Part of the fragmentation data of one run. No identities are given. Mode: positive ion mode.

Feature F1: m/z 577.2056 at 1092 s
373.256[0.07]; 409.146[0.73]; 453.187[1.00]; 454.185[0.18]; 461.296[0.14]; 479.402[0.27]; 480.332[0.18]; 497.334[0.38]; 498.382[0.14]; 517.244[0.43]
518.221[0.12]; 535.270[0.66]; 536.283[0.18]; 541.272[0.46]; 542.316[0.14]; 559.280[0.91]; 560.266[0.24]; 575.418[0.11]

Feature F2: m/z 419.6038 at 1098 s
163.161[0.35]; 199.159[0.31]; 201.167[0.25]; 225.162[0.26]; 229.151[0.38]; 253.167[0.29]; 267.159[0.27]; 269.258[0.36]; 281.137[0.32]; 293.178[0.38]
295.208[0.67]; 297.188[0.32]; 321.290[0.35]; 323.275[0.41]; 335.214[1.00]; 336.161[0.25]; 349.215[0.28]; 363.314[0.32]

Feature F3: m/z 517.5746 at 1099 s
163.131[0.28]; 243.168[0.09]; 257.183[0.23]; 269.272[0.14]; 283.274[0.16]; 295.160[0.08]; 297.160[0.27]; 298.268[0.09]; 335.191[0.10]; 366.221[0.10]
367.133[0.09]; 393.154[0.15]; 419.344[1.00]; 420.380[0.34]; 433.199[0.20]; 437.341[0.21]; 438.378[0.09]; 461.169[0.08]

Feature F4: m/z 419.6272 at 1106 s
133.129[0.28]; 149.101[0.34]; 163.204[0.27]; 185.117[0.29]; 215.150[0.26]; 229.102[0.24]; 241.170[0.26]; 267.193[0.51]; 269.231[0.27]; 283.250[0.28]
293.216[0.32]; 295.182[0.47]; 309.187[0.33]; 321.283[0.28]; 323.267[0.37]; 335.234[1.00]; 336.212[0.35]; 349.269[0.31]

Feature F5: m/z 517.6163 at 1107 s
163.107[0.14]; 191.163[0.11]; 205.166[0.18]; 215.134[0.14]; 257.173[0.16]; 269.250[0.10]; 281.202[0.10]; 283.313[0.18]; 295.191[0.14]; 297.232[0.27]
393.164[0.13]; 394.119[0.16]; 419.308[1.00]; 420.306[0.18]; 421.124[0.11]; 433.219[0.12]; 437.318[0.13]; 500.271[0.11]

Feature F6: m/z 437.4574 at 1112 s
189.096[0.19]; 207.075[0.16]; 229.147[0.14]; 230.115[0.10]; 257.193[0.12]; 271.234[0.11]; 283.124[0.17]; 301.203[1.00]; 302.219[0.13]; 311.227[0.93]
312.188[0.33]; 367.231[0.11]; 382.295[0.14]; 419.327[0.46]; 420.374[0.20]; 421.430[0.20]; 422.382[0.10]; 423.229[0.19]

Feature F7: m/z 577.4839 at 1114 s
251.177[0.14]; 329.363[0.14]; 339.058[0.18]; 354.949[0.15]; 409.162[0.32]; 452.200[0.14]; 453.121[0.55]; 453.235[0.19]; 461.330[0.21]; 479.208[0.34]
497.345[0.31]; 517.212[0.44]; 535.235[0.57]; 541.275[0.61]; 553.773[0.15]; 559.241[1.00]; 560.373[0.16]; 562.553[0.28]

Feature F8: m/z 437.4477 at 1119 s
207.168[0.60]; 215.056[0.38]; 283.197[1.00]; 287.928[0.43]; 301.185[0.81]; 311.213[0.84]; 313.147[0.74]; 329.991[0.39]; 348.209[0.54]; 353.186[0.68]
392.964[0.76]; 416.212[0.44]; 418.261[0.54]; 419.351[0.66]; 419.837[0.54]; 421.298[0.58]; 422.084[0.46]; 435.110[0.43]

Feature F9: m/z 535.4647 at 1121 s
245.240[0.25]; 293.835[0.15]; 301.242[0.40]; 409.143[1.00]; 410.193[0.38]; 437.390[1.00]; 438.080[0.29]; 438.354[0.19]; 455.386[0.57]; 471.115[0.20]
494.013[0.18]; 498.178[0.24]; 502.202[0.27]; 510.838[0.27]; 513.769[0.13]; 515.060[0.21]; 524.680[0.17]; 526.740[0.16]

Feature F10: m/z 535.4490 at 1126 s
173.116[0.45]; 245.203[0.82]; 284.210[0.55]; 300.971[0.44]; 312.209[0.48]; 407.772[0.35]; 409.060[0.32]; 428.210[0.74]; 437.367[1.00]; 438.211[0.61]
441.273[0.58]; 452.477[0.38]; 455.383[0.93]; 477.179[0.44]; 483.209[0.46]; 505.402[0.36]; 509.272[0.47]; 525.219[0.77]

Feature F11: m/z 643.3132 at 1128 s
303.209[1.00]; 452.473[0.66]; 472.244[0.75]; 536.709[0.43]; 539.115[0.57]; 542.647[0.49]; 548.325[0.61]; 576.834[0.64]; 580.647[0.51]; 600.333[0.55]
605.053[0.92]; 608.087[0.45]; 612.209[0.87]; 615.084[0.40]; 622.242[0.53]; 622.496[0.74]; 626.491[0.84]; 628.772[0.95]

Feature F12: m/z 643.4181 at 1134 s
366.775[0.31]; 469.272[0.37]; 472.147[0.51]; 520.522[0.44]; 525.199[0.42]; 544.115[0.28]; 556.709[0.47]; 580.178[0.56]; 582.009[0.32]; 596.272[0.58]
600.809[0.46]; 611.650[0.32]; 618.366[0.37]; 620.116[0.57]; 624.020[0.36]; 625.084[0.29]; 627.250[1.00]; 629.493[0.31]

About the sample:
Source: Fungi
Mass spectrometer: amaZon X
Preparation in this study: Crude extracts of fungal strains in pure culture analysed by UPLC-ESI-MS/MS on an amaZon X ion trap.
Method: UPLC-ESI-MS/MS, amaZon X
Material: crude extract of pure fungal culture
Setting: root endosphere isolate
Dataset: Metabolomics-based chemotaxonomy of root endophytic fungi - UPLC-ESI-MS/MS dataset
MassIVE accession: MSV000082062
